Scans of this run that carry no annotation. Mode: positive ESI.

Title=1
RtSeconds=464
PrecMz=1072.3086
idx,peak_mz,I
1,1072.306,100
2,371.099,20
3,1037.258,19
4,355.068,15
5,429.079,13
6,503.115,10
7,445.115,9
8,281.049,6
9,264.268,6
10,519.139,6
11,341.026,5
12,630.585,5
13,445.138,5
14,612.597,3
15,1037.297,3
16,429.106,2
17,369.116,2
18,593.143,2
19,221.098,2
20,297.082,1
21,147.066,1
22,299.066,1
23,810.643,1
24,149.041,1
//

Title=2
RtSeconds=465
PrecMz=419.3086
idx,peak_mz,I
1,419.313,100
2,410.306,30
3,149.022,19
4,384.310,11
5,162.947,8
6,275.171,8
7,180.965,8
8,240.039,6
9,184.069,6
10,127.147,6
11,262.266,5
12,262.249,5
13,402.296,5
14,85.103,4
15,149.032,3
16,136.930,3
17,195.045,2
//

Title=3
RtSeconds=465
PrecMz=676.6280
idx,peak_mz,I
1,676.619,100
2,59.062,26
3,184.075,10
4,641.446,5
//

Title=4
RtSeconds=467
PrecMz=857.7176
idx,peak_mz,I
1,799.662,100
2,857.715,17
3,184.073,16
//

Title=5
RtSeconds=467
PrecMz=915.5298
idx,peak_mz,I
1,721.502,100
2,253.088,29
3,195.037,11
4,857.630,11
5,857.672,7
6,915.525,6
7,836.680,5
8,836.654,4
9,59.065,4
10,857.482,4
11,835.644,3
//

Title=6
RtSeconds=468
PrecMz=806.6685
idx,peak_mz,I
1,748.617,100
2,184.073,26
3,665.580,4
//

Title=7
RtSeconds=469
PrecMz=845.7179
idx,peak_mz,I
1,787.661,100
2,184.073,20
3,845.715,12
//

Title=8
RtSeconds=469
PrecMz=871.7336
idx,peak_mz,I
1,813.677,100
2,184.073,18
3,871.730,13
//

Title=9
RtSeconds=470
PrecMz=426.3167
idx,peak_mz,I
1,426.321,100
2,417.313,19
3,162.947,15
4,264.268,10
5,240.032,3
6,222.021,3
7,184.076,2
8,411.310,2
9,404.335,2
10,136.930,2
11,374.369,1
12,118.920,1
13,86.098,1
14,408.281,1
15,307.201,1
16,104.110,1
17,180.951,1
18,79.057,1
//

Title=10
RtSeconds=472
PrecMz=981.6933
idx,peak_mz,I
1,787.665,100
2,981.693,21
3,184.073,15
//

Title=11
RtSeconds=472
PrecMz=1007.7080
idx,peak_mz,I
1,813.680,100
2,1007.703,21
3,184.074,13
//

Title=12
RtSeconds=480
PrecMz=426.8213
idx,peak_mz,I
1,426.822,100
2,417.816,21
3,162.948,11
4,417.319,7
5,397.296,5
6,222.018,5
7,240.034,4
8,180.955,4
9,232.985,3
10,265.270,3
11,262.250,2
12,118.930,2
13,344.975,2
14,264.273,2
15,244.137,2
16,118.920,2
17,418.314,2
18,104.109,2
19,184.074,2
20,409.333,2
21,406.309,2
22,264.260,1
23,93.069,1
24,409.412,1
25,83.086,1
//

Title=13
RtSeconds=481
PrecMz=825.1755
idx,peak_mz,I
1,184.073,100
2,813.679,18
3,814.692,10
4,814.666,8
5,185.076,6
6,764.599,5
7,125.002,5
8,777.580,4
9,641.596,4
10,776.594,3
11,766.594,3
//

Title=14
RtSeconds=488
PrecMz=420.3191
idx,peak_mz,I
1,420.319,100
2,411.314,23
3,162.947,15
4,264.272,10
5,385.346,7
6,222.023,7
7,313.010,5
8,240.036,4
9,315.196,3
10,325.040,3
11,149.024,3
12,180.955,2
13,136.934,2
14,118.922,2
15,184.077,2
16,403.152,2
17,411.341,2
18,362.373,2
19,297.015,2
20,288.196,2
21,166.064,2
22,411.812,2
23,392.311,2
24,385.308,2
25,93.069,2
26,171.138,1
27,367.325,1
28,355.081,1
//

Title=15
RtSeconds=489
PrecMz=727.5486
idx,peak_mz,I
1,669.496,100
2,727.554,36
3,427.391,5
//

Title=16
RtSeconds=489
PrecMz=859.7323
idx,peak_mz,I
1,801.680,100
2,184.074,18
3,859.732,15
//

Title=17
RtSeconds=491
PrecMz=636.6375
idx,peak_mz,I
1,636.639,100
2,601.518,24
3,59.064,18
4,339.289,10
5,618.612,10
6,337.275,7
7,634.612,5
8,264.271,5
9,578.582,3
10,619.522,3
11,252.272,2
12,430.380,2
13,619.544,1
14,600.590,1
15,282.280,1
//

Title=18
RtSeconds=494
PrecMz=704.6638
idx,peak_mz,I
1,704.664,100
2,59.063,11
3,184.074,4
4,628.596,3
5,646.614,1
6,628.628,1
7,185.077,1
8,702.371,1
//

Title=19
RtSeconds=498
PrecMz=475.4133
idx,peak_mz,I
1,419.355,100
2,149.062,52
3,167.071,38
4,107.049,35
5,165.088,22
6,163.109,11
7,363.180,8
8,116.964,5
//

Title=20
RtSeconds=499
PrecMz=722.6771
idx,peak_mz,I
1,722.676,100
2,607.556,39
3,499.375,33
4,59.064,29
5,581.535,21
6,705.562,18
7,720.173,11
8,282.284,11
9,705.535,7
10,705.483,6
11,184.075,4
12,673.533,4
13,664.436,4
14,645.535,4
15,499.407,3
16,337.268,3
17,471.374,2
18,100.116,2
//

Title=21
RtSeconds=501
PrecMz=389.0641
idx,peak_mz,I
1,195.036,100
2,116.968,28
3,371.052,23
4,389.066,7
5,134.979,4
//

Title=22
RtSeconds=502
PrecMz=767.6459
idx,peak_mz,I
1,767.640,100
2,468.387,10
3,707.494,8
4,59.063,6
5,494.383,6
6,709.479,5
7,184.077,5
8,582.537,5
9,707.556,4
10,626.506,4
11,493.385,3
12,581.532,3
13,309.303,3
14,429.372,2
15,714.561,1
16,467.364,1
17,59.040,1
//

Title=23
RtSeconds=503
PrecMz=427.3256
idx,peak_mz,I
1,427.326,100
2,418.322,24
3,162.946,12
4,264.269,11
5,222.019,3
6,240.030,3
7,418.828,2
8,184.069,2
9,180.955,2
10,136.935,2
11,406.328,2
12,344.966,2
13,265.267,2
14,118.920,2
15,295.201,1
16,86.098,1
17,93.072,1
18,368.396,1
19,262.988,1
20,376.388,1
21,232.991,1
22,67.056,1
23,146.877,1
//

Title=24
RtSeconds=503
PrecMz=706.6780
idx,peak_mz,I
1,706.679,100
2,512.443,18
3,59.063,14
4,629.529,1
5,184.067,1
//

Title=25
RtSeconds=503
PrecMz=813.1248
idx,peak_mz,I
1,794.684,100
2,632.630,53
3,264.267,32
4,795.682,22
5,614.623,13
6,184.073,12
7,633.637,8
8,650.645,7
9,616.637,3
10,282.278,3
11,252.268,3
//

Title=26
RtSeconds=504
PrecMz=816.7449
idx,peak_mz,I
1,184.073,100
2,185.076,31
3,798.688,14
4,758.566,9
5,814.076,7
6,125.000,4
//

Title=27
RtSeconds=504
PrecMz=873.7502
idx,peak_mz,I
1,815.695,100
2,184.073,17
3,873.748,14
//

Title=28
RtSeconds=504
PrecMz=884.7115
idx,peak_mz,I
1,826.664,100
2,884.700,15
3,184.071,15
4,815.696,11
5,824.662,7
6,824.715,6
7,854.657,4
8,385.284,3
//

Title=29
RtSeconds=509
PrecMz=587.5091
idx,peak_mz,I
1,587.514,100
2,59.064,59
3,195.039,21
4,552.506,14
5,264.268,14
6,265.272,14
7,535.325,8
8,313.268,6
9,370.370,5
10,393.311,4
11,314.271,4
12,253.091,3
13,570.442,3
14,314.290,2
15,552.532,2
//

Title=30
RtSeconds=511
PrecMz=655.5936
idx,peak_mz,I
1,655.591,100
2,637.623,89
3,264.271,34
4,59.064,20
5,283.285,14
6,282.281,13
7,355.290,13
8,550.500,10
9,265.271,9
10,300.284,6
11,621.494,5
12,601.607,5
13,382.305,4
14,619.608,3
//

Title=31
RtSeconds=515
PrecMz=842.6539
idx,peak_mz,I
1,184.074,100
2,195.035,90
3,784.580,31
4,185.077,15
5,824.705,7
6,813.130,5
7,116.968,5
8,264.269,5
9,630.611,4
10,824.671,4
11,840.030,4
12,839.979,3
13,612.598,3
//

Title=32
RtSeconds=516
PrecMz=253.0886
idx,peak_mz,I
1,195.036,100
2,116.968,68
3,59.063,43
4,253.089,13
5,134.978,6
//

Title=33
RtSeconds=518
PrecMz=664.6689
idx,peak_mz,I
1,664.667,100
2,646.639,19
3,59.063,15
4,629.540,5
5,647.542,4
6,279.285,4
7,278.284,3
8,606.615,3
9,280.289,2
10,550.623,2
11,628.627,2
12,605.056,2
13,647.670,1
14,496.265,1
15,646.568,1
//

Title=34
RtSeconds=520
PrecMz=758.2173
idx,peak_mz,I
1,758.217,100
2,281.052,15
3,503.106,13
4,429.089,10
5,184.073,8
6,341.017,8
7,355.071,5
8,415.033,4
9,221.084,3
10,299.063,2
11,207.032,1
12,326.966,1
13,147.066,1
14,266.996,1
15,324.987,1
16,295.098,1
17,475.014,1
18,149.046,1
//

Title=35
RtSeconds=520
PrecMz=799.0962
idx,peak_mz,I
1,411.046,100
2,217.018,59
3,605.074,38
4,799.102,20
5,587.047,18
6,59.063,10
7,781.086,4
8,393.035,4
9,184.073,4
//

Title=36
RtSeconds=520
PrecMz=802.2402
idx,peak_mz,I
1,184.073,100
2,802.242,88
3,59.063,9
4,185.079,5
//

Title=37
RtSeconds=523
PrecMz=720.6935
idx,peak_mz,I
1,720.693,100
2,579.532,13
3,59.063,7
4,644.636,3
5,184.073,2
6,662.641,2
7,264.269,1
8,626.615,1
9,278.285,1
//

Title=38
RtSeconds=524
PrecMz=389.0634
idx,peak_mz,I
1,195.036,100
2,116.968,24
3,371.052,21
4,389.064,6
5,134.979,3
//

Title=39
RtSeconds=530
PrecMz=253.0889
idx,peak_mz,I
1,195.036,100
2,116.969,72
3,59.063,43
4,253.090,13
5,134.979,6
6,114.952,3
//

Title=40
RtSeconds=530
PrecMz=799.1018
idx,peak_mz,I
1,411.047,100
2,217.018,60
3,605.073,36
4,799.107,21
5,587.051,14
6,184.073,6
7,781.081,5
8,393.034,4
//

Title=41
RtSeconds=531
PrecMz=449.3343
idx,peak_mz,I
1,449.340,100
2,59.063,81
3,419.828,11
4,196.034,10
5,253.090,8
6,195.037,8
7,197.042,7
8,255.001,6
9,254.091,6
10,121.102,6
11,116.968,6
12,217.008,4
//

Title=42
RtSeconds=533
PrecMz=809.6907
idx,peak_mz,I
1,750.577,100
2,184.072,61
3,750.521,49
4,626.588,45
5,626.518,33
6,749.623,24
7,749.595,20
8,749.507,16
9,59.063,16
10,185.075,14
11,647.562,13
12,792.685,11
13,535.433,11
14,792.557,8
15,586.590,8
16,626.559,6
17,792.647,5
18,780.564,5
//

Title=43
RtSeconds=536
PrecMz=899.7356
idx,peak_mz,I
1,899.733,100
2,195.036,6
3,840.577,4
4,839.536,4
5,837.533,4
6,839.693,4
7,841.688,2
8,59.063,2
9,237.084,2
10,881.612,2
11,774.531,2
12,737.625,2
13,782.598,1
14,778.630,1
15,864.690,1
16,838.702,1
17,705.653,1
18,839.633,1
19,814.575,1
20,795.538,1
21,792.547,1
22,758.571,1
23,59.073,1
24,133.089,1
25,897.650,1
26,882.752,1
27,429.378,1
28,762.505,1
//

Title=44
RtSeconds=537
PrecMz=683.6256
idx,peak_mz,I
1,683.621,100
2,59.063,13
3,386.349,12
4,264.270,10
5,578.518,9
6,385.348,9
7,665.657,7
8,384.326,7
9,410.332,7
10,383.318,5
11,409.327,4
12,282.279,4
13,577.515,3
14,368.333,3
15,252.275,2
16,623.312,2
17,411.339,2
18,412.348,1
19,162.132,1
20,550.514,1
21,524.476,1
22,243.209,1
23,647.648,1
24,634.649,1
25,632.634,1
26,135.116,1
27,368.392,1
28,429.088,1
//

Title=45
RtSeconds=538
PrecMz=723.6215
idx,peak_mz,I
1,706.500,100
2,723.624,79
3,632.633,22
4,59.063,18
5,608.573,17
6,650.642,12
7,706.622,9
8,580.365,7
9,323.217,5
10,665.494,5
11,663.506,5
12,264.271,5
13,454.230,4
14,664.466,3
//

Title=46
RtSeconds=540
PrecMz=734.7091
idx,peak_mz,I
1,734.712,100
2,184.073,13
3,437.364,9
4,635.657,8
5,59.065,8
6,573.486,8
7,519.435,6
8,517.414,4
9,634.629,4
10,601.519,3
11,435.348,3
12,732.278,3
13,463.367,3
14,439.370,2
15,699.594,2
16,658.648,2
17,634.661,2
18,617.622,2
19,609.254,2
20,601.532,2
21,545.443,2
22,674.612,2
23,658.622,1
24,269.302,1
25,268.312,1
26,124.998,1
27,635.526,1
28,617.654,1
//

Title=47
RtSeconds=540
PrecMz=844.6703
idx,peak_mz,I
1,195.036,100
2,184.074,18
3,786.596,11
4,632.634,6
5,116.969,5
//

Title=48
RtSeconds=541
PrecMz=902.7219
idx,peak_mz,I
1,253.089,100
2,195.036,26
3,708.688,20
4,843.621,16
5,59.063,8
6,184.074,6
7,844.681,5
8,719.631,4
9,603.524,3
//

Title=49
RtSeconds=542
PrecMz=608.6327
idx,peak_mz,I
1,608.629,100
2,590.621,28
3,268.299,26
4,340.357,11
5,286.311,4
6,591.377,1
//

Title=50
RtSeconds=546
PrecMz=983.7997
idx,peak_mz,I
1,445.366,100
2,983.796,90
3,429.371,34
4,503.418,13
5,789.615,6
6,427.354,5
7,403.353,5
8,417.376,3
9,430.377,3
10,385.347,3
//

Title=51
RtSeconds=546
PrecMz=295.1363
idx,peak_mz,I
1,237.083,100
2,195.036,94
3,116.968,53
4,134.979,6
5,295.137,4
6,114.953,3
//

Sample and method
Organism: Homo sapiens
Material: fasted plasma
Clinical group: bipolar disorder (type I)
Method: positive mode QTOF
Project: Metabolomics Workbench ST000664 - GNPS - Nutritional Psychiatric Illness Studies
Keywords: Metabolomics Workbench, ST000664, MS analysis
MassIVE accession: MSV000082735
